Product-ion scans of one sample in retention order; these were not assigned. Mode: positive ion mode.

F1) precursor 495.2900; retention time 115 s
487.3127/229
478.3694/110
477.7086/369
476.8924/999
460.2895/132
451.7222/115
451.1002/315
449.2928/111
439.2427/857
437.1566/562
436.2386/283
435.0757/199
433.2257/216
431.9041/98
430.6560/126
410.4945/222
408.2903/257
407.1894/84
398.1034/116
397.0867/108
392.9596/130
391.8364/73
383.2351/123
382.3908/91
380.3169/122
375.1258/89
371.3643/124
356.1006/127
336.2348/67
327.2255/142
297.2090/129
295.0169/73
287.2751/153
213.9647/139
198.7690/66
185.0833/77

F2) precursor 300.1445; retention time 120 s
287.8793/33
283.2229/999
282.3259/733
268.2729/59
266.3219/38
241.2156/51
223.1799/52
221.2004/65
217.7807/40
214.9429/99
213.1212/32
168.1790/87
165.1047/148
158.0241/49
151.1050/96
130.8489/40
113.1076/90
107.0911/58
100.0229/39
88.9286/59

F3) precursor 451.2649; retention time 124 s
451.2625/81
443.1734/145
434.1221/223
433.1045/999
429.2756/79
421.3223/99
419.1250/129
415.2471/166
410.8517/40
408.1316/46
407.1212/224
405.2217/39
403.3272/53
393.1473/176
392.1133/241
391.0500/133
377.2756/46
369.1786/47
365.7803/78
363.1884/50
361.0543/42
352.9441/91
335.7642/69
331.2818/97
321.1026/86
320.3450/51
283.1807/48
279.0133/46
277.2968/65
255.2857/43
250.0678/64
244.0977/43
193.1460/67
137.1313/62
126.8890/38
122.9058/59

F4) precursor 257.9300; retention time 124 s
257.9324/999
214.9545/432
186.0584/364
156.1749/289
142.1597/372
98.9753/949

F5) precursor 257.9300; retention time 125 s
241.0858/678
240.1407/999
238.9961/65
230.1929/60
221.2282/40
217.1009/38
199.0296/90
197.9786/49
196.9197/74
183.0979/37
170.0050/46
158.0596/73
144.0112/40
142.9873/87
100.0354/48

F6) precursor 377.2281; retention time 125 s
331.9918/41
330.9882/999
316.9726/145
316.8181/31
296.8640/97
288.0017/56
286.9982/999
278.8516/70
274.8929/35
261.0414/47
260.8623/52
256.8927/36
144.0643/32

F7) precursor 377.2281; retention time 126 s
360.1773/99
358.9216/624
335.0487/59
334.1035/45
333.0994/117
332.0510/89
330.9258/999
319.0877/48
317.7038/38
316.8506/250
290.0178/129
288.9004/77
278.8998/92
249.1147/45
230.0701/30
223.0533/31
218.0236/38
134.0832/33

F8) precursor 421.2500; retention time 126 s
402.7936/426
397.3281/166
384.7941/284
369.2120/166
338.9650/182
322.8154/999
300.8365/379
203.1475/208
114.0573/169

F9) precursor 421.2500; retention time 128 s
412.7030/111
404.3072/379
403.2738/999
400.6667/71
389.2178/124
380.1592/69
379.1458/142
377.8404/66
376.9567/133
375.2091/182
364.1985/73
362.9891/70
362.1115/148
361.2326/61
346.2767/102
341.1054/50
339.1435/43
323.0059/73
317.2563/62
301.2469/67
279.9714/39
277.1164/34
269.0930/54
267.1299/102
264.1818/31
251.2659/80
235.2522/44
215.1719/51
187.0450/55
180.2155/45
162.0974/36
154.9872/79
141.0092/92
109.0358/63
97.0883/70
94.0574/56

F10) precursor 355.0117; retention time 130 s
338.9433/38
338.3349/85
337.0407/999
336.1764/122
319.3296/93
313.2121/54
311.8103/63
310.9624/233
309.0316/555
299.2073/80
297.2271/79
295.9424/117
294.9580/343
293.0229/177
291.9113/38
291.0732/37
274.7767/32
267.0484/393
256.8242/289
252.2945/76
247.2650/52
241.0960/34
235.0695/45
229.0285/272
227.2144/51
225.1225/58
209.1704/68
206.9178/74
199.1003/35
196.9951/53
181.9563/34
176.1708/50
160.0944/46
150.0348/33
139.0070/38
123.1131/71

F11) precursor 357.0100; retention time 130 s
357.0089/999
338.9972/9
313.0179/17
311.0030/154
310.0096/10
296.9874/169
295.9948/13
295.0093/17
267.0132/27
252.9971/20
248.0972/5
247.0929/106
240.9962/5
209.0795/9
143.0818/15

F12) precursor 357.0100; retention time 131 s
348.6546/75
340.1512/469
339.0973/999
338.1891/124
329.3529/61
312.9992/91
312.0975/53
311.0184/429
301.1487/65
298.2224/149
297.0250/241
295.9822/68
294.8961/314
283.1480/169
270.2860/64
269.0686/163
268.2231/146
266.8548/70
265.0971/200
259.2570/67
257.1059/79
254.1660/64
252.0732/44
247.0891/54
241.2388/106
236.9258/112
226.0860/58
225.2109/50
209.0401/218
205.1653/48
191.0030/84
176.9404/91
171.0374/49
141.0807/63
136.9946/201
125.0643/45

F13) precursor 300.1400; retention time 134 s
285.2142/45
283.2823/699
282.1439/999
272.2256/133
270.2616/58
268.2225/78
265.1327/99
258.9673/87
258.2285/131
257.0726/36
256.1159/123
254.1335/70
242.1851/334
241.2632/122
240.1654/76
236.9923/37
226.2231/57
205.0716/43
184.1755/39
157.0712/33
156.1277/30
154.1756/74
123.1109/53
114.1422/49

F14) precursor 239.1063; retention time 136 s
222.1248/58
221.0692/429
220.1115/74
207.1277/69
197.1360/32
195.0081/96
193.1400/88
183.0970/31
181.0838/44
179.0762/44
177.0986/233
159.9450/45
151.0354/53
132.9859/999
131.0567/195
121.1611/34
102.1248/30
89.0714/369

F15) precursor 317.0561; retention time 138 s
300.0309/130
299.0973/999
298.1389/69
289.1071/161
285.1240/106
284.1306/36
282.1651/47
281.0486/78
279.0500/99
275.0958/62
274.1888/77
273.1303/79
272.0349/42
270.9718/489
269.2610/32
258.9839/166
257.3069/99
256.1706/61
228.9987/42
214.1676/39
197.2172/47
187.1046/33
175.1022/36
172.0668/57
171.1115/54
167.0072/45
166.0775/44
149.0098/42
144.9272/41
139.0325/46
136.9854/41
109.0817/57

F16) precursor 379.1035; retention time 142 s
321.0508/999
216.9136/126
212.9423/142
195.0422/444
192.1851/128
184.1232/131
155.0751/144
153.1117/147
93.9861/163

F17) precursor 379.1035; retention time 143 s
370.6768/139
362.2558/80
361.1397/381
360.3112/41
350.2195/44
347.1402/103
346.1356/38
333.1991/35
320.9722/999
320.3545/57
319.0838/34
277.0453/40
260.9943/50
235.1382/37

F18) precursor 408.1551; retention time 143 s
321.0502/999
277.0531/80
195.0420/657
165.0313/55

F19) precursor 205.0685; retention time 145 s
188.1012/999
187.2064/162
177.1498/36
160.0733/43
149.0078/143
145.0528/262
104.0877/85
85.0400/116

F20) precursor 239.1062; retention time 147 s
221.0970/143
207.1454/68
195.0351/111
177.1100/332
151.0624/114
132.9930/999
89.0109/265

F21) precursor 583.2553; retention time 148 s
583.2496/999
566.2241/99
565.2642/105
539.2611/78
538.1027/46
299.1648/121
297.1143/808
296.2708/59
295.1621/30

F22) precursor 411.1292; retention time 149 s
369.1433/66
368.2291/137
353.0767/221
351.1247/50
227.0681/999
211.9787/42
197.0568/125
127.0158/283
90.0090/34

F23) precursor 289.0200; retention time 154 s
271.8041/116
270.9868/999
257.2175/230
245.2905/62
243.1773/103
231.2438/109
230.1794/310
229.0866/354
207.1314/70
201.1246/60
186.2047/41
184.0192/49
179.0034/35
178.1688/31
176.9753/732
162.8192/115
159.1317/204
151.0892/30
141.1509/74
127.0353/56
123.1373/63
121.0393/42
113.9285/43
112.9552/66
107.0495/50
105.0903/40
101.0555/31
81.0504/47

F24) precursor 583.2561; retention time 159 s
566.1972/106
565.2289/95
540.2077/35
539.2846/57
538.4952/36
525.0251/31
523.2019/31
509.2680/55
485.1924/113
299.0128/127
297.9698/51
297.0274/999
296.0780/39

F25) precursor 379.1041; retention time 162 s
370.1647/49
361.1948/195
343.3073/31
320.9800/999
320.1141/48
319.0758/91
305.1245/95
297.0450/175
291.1172/34
255.2166/33
220.8921/36

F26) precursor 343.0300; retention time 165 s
326.1054/95
325.2050/267
324.3645/69
319.2160/89
310.9797/398
300.0681/55
299.1787/113
295.1960/103
283.0394/121
277.2501/50
271.2995/89
269.2133/199
267.9938/45
261.7079/47
260.9001/692
256.0337/189
255.0193/999
254.0434/68
253.0857/101
251.1364/47
240.0854/69
239.0215/95
237.0780/45
225.0916/48
213.2307/60
212.0340/135
210.9965/469
197.0369/466
195.0889/205
182.7974/155
181.0761/177
179.0496/48
154.9898/111
139.0570/44
137.0668/162
123.0119/137

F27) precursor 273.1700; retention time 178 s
256.0719/212
255.2061/999
245.1299/110
240.9717/69
239.2088/63
237.1389/55
231.2322/98
230.1466/60
229.2451/112
227.2764/221
223.1166/53
217.1402/337
215.2463/446
209.0489/148
205.1811/53
202.9910/83
198.0048/87
188.0202/51
175.0986/84
173.0325/51
169.1336/39
164.8749/35
161.1688/78
157.1899/57
152.1962/48
143.1705/91
135.0349/82
133.0596/225
129.0115/68
123.1277/88
121.1216/83
82.1077/39

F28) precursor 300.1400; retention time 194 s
291.3604/76
284.0030/37
283.0693/999
282.1848/319
268.1071/83
255.2285/34
254.2224/57
241.0992/129
214.9346/33
168.1656/106
166.1825/43

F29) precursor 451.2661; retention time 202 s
442.0427/65
434.2831/136
433.2335/999
419.2411/98
415.3046/177
407.1631/68
405.3415/55
402.0535/41
395.1696/37
394.3168/42
393.0232/68
391.8780/73
391.0723/200
389.3441/35
388.3114/38
381.2485/74
379.2428/48
378.4184/50
377.3152/58
353.0304/198
349.3619/57
319.1506/62
300.9969/53
283.1006/58
281.0872/42
279.1188/39
275.2066/37
270.1695/46
269.0745/47
267.2429/66
235.1302/44
191.1691/35
186.2185/37
170.0208/130
169.1394/67
151.0312/79

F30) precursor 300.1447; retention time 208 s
283.2436/999
282.2255/358
268.1664/42
265.1873/62
256.2433/101
254.1461/124
249.1407/36
241.1193/206
240.0855/58
230.0622/33
224.9759/48
223.1216/79
214.1964/42
202.1366/36
182.2079/64
150.1627/33
139.0399/132
137.9347/33
123.0891/141
114.0494/103
112.0519/67
98.9923/36
86.1164/843

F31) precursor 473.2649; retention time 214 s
463.9178/114
456.4289/185
455.2249/999
454.4017/170
447.8768/94
443.1114/139
441.0745/143
437.2696/93
414.9769/419
413.0273/268
409.6729/101
399.1538/126
392.1987/86
387.9886/114
385.1954/221
375.1426/222
373.3003/94
371.2191/101
349.2179/76
343.0526/172
341.1271/139
327.2721/108
325.1986/139
313.1877/108
311.1453/193
303.1262/84
283.1569/170
281.1229/98
279.1967/140
267.0768/137
252.9999/92
239.0480/95
215.0434/90
194.9975/77
179.0141/83
156.0379/123

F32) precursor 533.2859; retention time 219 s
524.9141/164
516.2720/135
515.2694/440
501.1562/999
497.9523/40
497.1761/69
489.2474/41
479.4343/33
475.1367/290
473.3954/111
472.7894/107
469.2353/666
461.0616/42
459.3297/117
447.2353/31
445.3232/85
443.2396/214
435.1446/73
425.2772/32
403.4037/79
401.2210/58
382.9239/60
343.2787/80
327.2387/53
271.0584/42
255.2689/69
221.1646/62
195.0961/58
165.0754/31
137.1149/52

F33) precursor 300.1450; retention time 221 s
290.9203/55
283.0300/999
282.1389/777
272.0619/171
268.1714/138
264.1656/238
262.1384/53
256.1363/199
253.8538/64
242.0682/125
241.0216/100
240.0571/268
239.2927/124
230.1942/42
226.1261/49
224.1323/39
218.2484/60
213.9926/153
213.0683/74
208.2017/44
205.9751/76
205.0546/104
194.0003/55
191.0444/51
182.0286/67
174.1455/124
172.0935/97
169.1349/132
168.0319/124
153.9632/98
125.0308/40
114.0913/52
113.0592/132
97.9894/41
84.9622/157
73.0734/72

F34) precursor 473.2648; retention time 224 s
456.1155/173
455.2251/999
439.2443/124
437.3684/500
429.1204/192
427.3936/112
425.1199/102
419.2501/83
417.1695/215
415.1784/300
414.2426/162
413.2297/218
412.0481/128
399.2315/83
398.3282/107
385.0997/189
383.2451/92
376.1200/83
375.2011/148
371.2415/206
363.0359/164
357.2810/148
355.4094/159
345.2079/95
341.1937/79
327.2390/163
324.9919/172
289.1553/94
283.1341/292
271.2439/160
233.0378/123
195.1281/168
164.0044/108
163.0957/82
137.1162/160
123.0098/127

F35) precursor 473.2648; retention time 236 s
464.6734/81
456.3723/175
455.2078/999
454.1346/55
437.2041/390
429.1548/39
427.2553/41
423.7051/77
419.2429/60
417.2887/56
416.2515/48
415.0691/272
413.1366/163
411.1646/71
405.6648/49
399.1567/85
381.1211/75
367.1887/52
361.3565/64
342.2074/127
341.1562/54
339.2587/52
313.0368/73
310.0743/39
281.1639/55
267.0663/214
253.2259/67
249.0478/103
241.1342/52
211.0718/70
209.0955/53
207.0768/63
179.0364/64
138.9137/52
136.9012/76
135.0391/51

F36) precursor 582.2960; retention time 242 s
495.1909/999
439.1282/784
369.1829/141
313.1194/50
195.0418/353

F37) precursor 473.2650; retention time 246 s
464.7934/37
456.3664/125
455.3795/246
454.1445/192
445.7472/49
437.3434/278
433.7335/131
426.2374/44
417.3522/45
415.1312/999
413.0448/194
410.0982/104
387.9793/101
385.1695/409
371.3276/74
367.1951/87
365.2088/106
357.1190/200
342.1773/108
341.1989/89
329.1660/218
310.0849/44
299.1784/170
282.1118/79
277.0866/85
270.9413/82
270.3367/92
249.2163/49
199.1617/72
195.1536/54
192.9887/67
175.0913/224
164.1065/152
137.1494/43
123.0773/134
120.0604/36

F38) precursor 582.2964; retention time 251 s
495.1912/999
439.1287/750
369.1828/126
313.1209/44
195.0420/385

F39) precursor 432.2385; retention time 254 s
415.1644/999
414.2815/453
413.1531/33
396.2469/418
378.2074/50
342.7856/32
318.1210/30

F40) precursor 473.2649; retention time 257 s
456.2291/251
455.1631/999
443.1080/77
441.4475/159
438.1473/128
437.1943/255
429.1453/151
417.2837/112
415.2712/419
413.2572/209
403.2009/85
401.8001/95
401.1968/154
398.7673/168
389.0415/113
388.1071/90
386.6624/260
385.2461/320
377.2946/125
375.0369/148
372.1657/106
365.0629/93
359.1747/156
344.0499/75
341.1767/191
330.1620/69
329.1572/145
325.1894/120
287.1627/233
283.1427/95
278.2951/102
271.0182/115
253.1338/85
239.1438/86
181.1505/139
157.2009/109

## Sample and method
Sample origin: Homo sapiens
MS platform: LTQ Velos ETD
Study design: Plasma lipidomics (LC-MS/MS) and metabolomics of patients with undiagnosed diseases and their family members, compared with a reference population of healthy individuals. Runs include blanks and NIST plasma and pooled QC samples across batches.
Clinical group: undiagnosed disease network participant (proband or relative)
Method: LC-MS/MS lipidomics, positive mode
Material: blood plasma
Data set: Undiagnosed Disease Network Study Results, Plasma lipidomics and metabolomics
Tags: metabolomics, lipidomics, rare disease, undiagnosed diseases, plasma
